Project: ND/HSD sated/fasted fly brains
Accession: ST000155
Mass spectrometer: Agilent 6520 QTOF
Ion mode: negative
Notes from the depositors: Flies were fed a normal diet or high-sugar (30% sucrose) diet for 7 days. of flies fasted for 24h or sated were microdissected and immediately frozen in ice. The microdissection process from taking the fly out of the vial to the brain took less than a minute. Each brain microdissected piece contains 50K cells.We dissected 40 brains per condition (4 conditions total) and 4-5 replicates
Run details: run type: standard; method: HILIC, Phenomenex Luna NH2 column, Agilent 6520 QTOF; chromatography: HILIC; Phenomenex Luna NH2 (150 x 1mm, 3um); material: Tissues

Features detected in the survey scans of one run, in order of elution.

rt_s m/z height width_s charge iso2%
1787 209.065 7.3e2 13 - -
1787 289.908 5.4e2 11 - -
1788 325.020 7.1e2 34 - -
1788 417.076 6.6e2 9 - -
1789 414.870 1.3e3 45 - -
1789 275.107 7.6e2 9 - -
1789 138.936 6.8e2 12 - -
1789 318.889 6.0e2 12 - -
1790 253.018 8.6e2 9 - -
1791 283.264 1.4e3 31 - -
1791 235.182 1.3e3 27 - -
1791 247.043 1.3e3 56 - -
1791 253.020 1.2e3 51 - -
1791 594.772 7.4e2 34 - -
1792 338.896 1.4e3 47 - -
1792 115.076 8.8e2 26 - -
1792 212.913 8.1e2 6 - -
1792 330.983 5.9e2 7 - -
1793 272.880 7.1e2 18 - -
1794 199.169 8.3e2 11 - -
1795 196.902 1.1e3 21 - -
1796 535.808 7.9e2 110 - -
1797 312.983 7.0e2 16 - -
1800 241.215 5.5e2 18 - -
1801 476.840 9.0e2 108 - -
1803 807.988 6.4e2 53 - -
1805 353.859 8.4e2 11 - -
1805 205.159 6.2e2 19 - -
1805 552.808 5.8e2 21 - -
1806 193.053 1.2e3 15 - -
1806 552.817 6.7e2 21 - -
1806 261.057 6.0e2 9 - -
1807 371.866 9.7e2 28 - -
1807 706.994 7.7e2 34 - -
1807 116.962 6.1e2 7 - -
1807 413.823 6.1e2 39 - -
1807 605.995 5.9e2 33 - -
1808 294.890 1.4e3 20 - -
1808 227.201 6.4e2 7 - -
1810 247.044 1.3e3 10 - -
